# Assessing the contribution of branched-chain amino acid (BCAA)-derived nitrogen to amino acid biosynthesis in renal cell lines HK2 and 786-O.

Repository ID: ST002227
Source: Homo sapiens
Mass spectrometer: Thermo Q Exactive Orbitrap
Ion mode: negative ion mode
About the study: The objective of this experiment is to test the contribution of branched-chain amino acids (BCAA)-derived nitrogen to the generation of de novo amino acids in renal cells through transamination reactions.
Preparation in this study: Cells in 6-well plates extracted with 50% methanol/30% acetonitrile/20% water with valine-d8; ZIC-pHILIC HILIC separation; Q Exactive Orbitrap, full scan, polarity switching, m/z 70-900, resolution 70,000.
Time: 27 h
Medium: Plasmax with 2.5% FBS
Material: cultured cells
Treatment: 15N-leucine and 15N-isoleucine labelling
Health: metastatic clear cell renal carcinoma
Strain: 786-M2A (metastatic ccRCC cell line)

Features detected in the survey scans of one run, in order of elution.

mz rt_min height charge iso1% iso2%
308.098 8.91 5.9e5 1 13 -
364.091 8.91 1.3e5 - - -
418.190 8.91 6.9e4 - - -
207.102 8.93 1.2e5 - - -
711.992 8.93 9.8e4 - - -
247.982 8.93 9.5e4 - - -
507.148 8.93 6.6e4 - - -
121.991 8.93 5.7e4 - - -
272.999 8.95 3.8e5 - - -
79.956 8.95 1.5e5 - - -
155.107 8.95 7.8e4 - - -
433.112 8.95 7.5e4 - - -
264.160 8.95 7.1e4 - - -
415.102 8.95 5.5e4 - - -
304.979 8.95 5.4e4 - - -
219.207 8.95 5.3e4 - - -
125.006 8.97 7.2e5 - - -
124.002 8.97 6.8e5 - - -
124.021 8.97 5.7e5 - - -
418.000 8.97 3.4e5 - - -
499.050 8.97 1.8e5 - - -
690.011 8.97 1.2e5 - - -
334.081 8.97 1.1e5 - - -
367.104 8.97 9.5e4 - - -
130.095 8.97 7.5e4 - - -
126.905 8.97 6.8e4 - - -
396.018 8.97 6.1e4 - - -
566.992 8.97 5.8e4 - - -
251.147 8.97 5.2e4 - - -
543.014 8.99 2.4e5 - - -
310.996 8.99 2.2e5 - - -
564.996 8.99 2.2e5 - - -
127.076 8.99 1.6e5 - - -
646.047 8.99 1.2e5 - - -
401.945 8.99 9.9e4 - - -
211.133 8.99 8.2e4 - - -
286.977 8.99 8.0e4 - - -
306.086 8.99 6.7e4 - - -
273.007 8.99 6.0e4 - - -
362.138 8.99 5.6e4 - - -
103.999 9.01 5.1e5 - - -
114.056 9.01 3.3e5 - - -
79.957 9.01 3.1e5 - - -
305.074 9.01 2.9e5 - - -
521.032 9.01 2.4e5 1 10 -
221.149 9.01 8.7e4 - - -
624.064 9.01 6.7e4 - - -
435.915 9.01 6.0e4 - - -
419.996 9.01 5.5e4 - - -
299.968 9.03 4.3e5 - - -
105.936 9.03 4.2e5 - - -
298.971 9.03 4.0e5 1 17 -
207.989 9.03 2.6e5 - - -
357.939 9.03 1.6e5 - - -
545.010 9.03 5.8e4 - - -
163.999 9.06 6.8e5 - - -
125.004 9.06 3.6e5 - - -
335.095 9.06 1.7e5 - - -
116.934 9.06 1.1e5 - - -
668.029 9.06 1.1e5 - - -
106.981 9.06 1.1e5 - - -
479.922 9.06 6.8e4 - - -
222.764 9.06 6.1e4 - - -
167.997 9.06 5.8e4 - - -
85.029 9.08 3.4e5 - - -
123.969 9.08 1.3e5 - - -
124.016 9.08 1.1e5 - - -
197.975 9.08 8.8e4 - - -
306.075 9.08 8.1e4 - - -
361.006 9.08 7.9e4 - - -
133.087 9.08 7.3e4 - - -
486.021 9.08 6.0e4 - - -
124.003 9.10 6.4e5 - - -
306.066 9.10 2.0e5 - - -
124.000 9.10 1.6e5 - - -
382.047 9.10 1.2e5 - - -
123.996 9.10 1.1e5 - - -
125.900 9.12 4.7e5 - - -
272.007 9.12 1.6e5 - - -
205.159 9.12 1.5e5 - - -
457.992 9.12 1.4e5 - - -
261.978 9.12 7.8e4 - - -
278.981 9.12 7.4e4 - - -
604.988 9.12 7.2e4 - - -
97.029 9.12 5.7e4 - - -
201.076 9.12 5.5e4 - - -
129.092 9.14 6.4e5 - - -
138.019 9.14 6.2e5 - - -
103.999 9.14 4.4e5 - - -
124.022 9.14 3.7e5 - - -
453.926 9.14 1.3e5 - - -
416.960 9.14 9.5e4 - - -
206.010 9.14 5.6e4 - - -
130.050 9.16 6.6e5 - - -
123.994 9.16 2.2e5 - - -
88.040 9.16 1.8e5 - - -
376.967 9.16 1.8e5 - - -
523.963 9.16 8.1e4 - - -
194.049 9.16 5.8e4 - - -
670.959 9.16 5.6e4 - - -
152.035 9.18 2.4e5 - - -
436.112 9.18 1.9e5 1 10 -
116.959 9.18 7.2e4 - - -
123.968 9.18 6.9e4 - - -
121.029 9.21 8.3e5 - - -
102.056 9.21 3.9e5 - - -
96.977 9.21 2.8e5 - - -
269.964 9.21 1.8e5 - - -
347.102 9.21 8.5e4 - - -
375.928 9.21 8.4e4 - - -
482.931 9.21 5.3e4 - - -
239.059 9.23 1.2e5 - - -
180.812 9.23 1.1e5 - - -
219.164 9.23 9.4e4 - - -
335.935 9.23 9.4e4 - - -
114.901 9.23 6.8e4 - - -
332.858 9.23 6.2e4 - - -
298.989 9.23 5.8e4 - - -
258.981 9.25 4.9e5 1 7 84
115.040 9.25 2.4e5 - - -
143.034 9.25 1.7e5 - - -
223.133 9.25 1.0e5 - - -
258.920 9.25 6.2e4 - - -
116.928 9.27 7.2e5 - - -
89.024 9.27 5.6e5 - - -
113.024 9.27 3.2e5 - - -
119.035 9.27 1.7e5 - - -
233.924 9.27 1.5e5 - - -
310.901 9.27 1.5e5 - - -
183.015 9.27 9.3e4 - - -
277.047 9.27 8.7e4 - - -
117.928 9.27 7.7e4 - - -
359.119 9.27 7.6e4 - - -
188.939 9.27 6.8e4 - - -
242.051 9.29 8.4e5 - - -
179.055 9.29 6.1e5 1 9 -
80.917 9.29 2.0e5 - - -
146.965 9.29 1.6e5 - - -
87.008 9.29 1.5e5 - - -
162.960 9.29 1.4e5 - - -
254.881 9.29 1.3e5 - - -
234.921 9.29 1.1e5 - - -
228.931 9.29 1.1e5 - - -
292.891 9.29 9.2e4 - - -
174.961 9.29 8.7e4 - - -
131.054 9.29 8.5e4 - - -
142.050 9.29 6.7e4 - - -
217.029 9.31 5.8e5 1 5 -
208.934 9.31 4.0e5 - - -
235.953 9.31 3.2e5 - - -
210.931 9.31 1.9e5 - - -
195.905 9.31 1.9e5 - - -
286.911 9.31 1.6e5 - - -
216.035 9.31 1.4e5 - - -
252.883 9.31 1.2e5 - - -
219.186 9.31 1.0e5 - - -
124.003 9.31 7.9e4 - - -
134.894 9.31 7.4e4 - - -
277.144 9.31 6.4e4 - - -
192.911 9.31 6.4e4 - - -
116.928 9.33 7.0e5 - - -
84.009 9.33 4.8e5 - - -
310.114 9.33 4.5e5 1 14 -
79.957 9.33 7.4e4 - - -
273.882 9.33 6.5e4 - - -
94.983 9.33 5.6e4 - - -
173.957 9.35 6.5e5 - - -
105.936 9.35 5.1e5 - - -
174.954 9.35 4.3e5 - - -
76.970 9.35 3.1e5 - - -
89.044 9.35 2.6e5 - - -
262.005 9.35 2.1e5 - - -
304.016 9.35 1.4e5 - - -
268.103 9.35 1.2e5 - - -
149.045 9.35 9.9e4 - - -
411.089 9.35 8.9e4 - - -
299.040 9.35 5.9e4 - - -
374.093 9.35 5.8e4 - - -
96.969 9.38 4.6e5 - - -
277.058 9.38 3.8e5 - - -
301.058 9.38 3.7e5 - - -
192.036 9.38 1.7e5 - - -
258.008 9.38 1.4e5 - - -
93.019 9.38 1.2e5 - - -
155.946 9.38 1.2e5 - - -
283.102 9.38 7.2e4 - - -
164.035 9.40 3.0e5 - - -
417.187 9.40 1.7e5 - - -
170.082 9.40 1.2e5 - - -
120.045 9.40 9.5e4 - - -
201.076 9.40 7.6e4 - - -
406.004 9.40 7.4e4 - - -
154.079 9.40 7.3e4 - - -
279.076 9.40 6.8e4 - - -
307.166 9.40 6.7e4 - - -
327.076 9.40 6.0e4 - - -
89.037 9.42 5.8e5 - - -
95.980 9.42 4.9e5 - - -
188.092 9.42 2.5e5 1 8 -
349.161 9.42 1.4e5 - - -
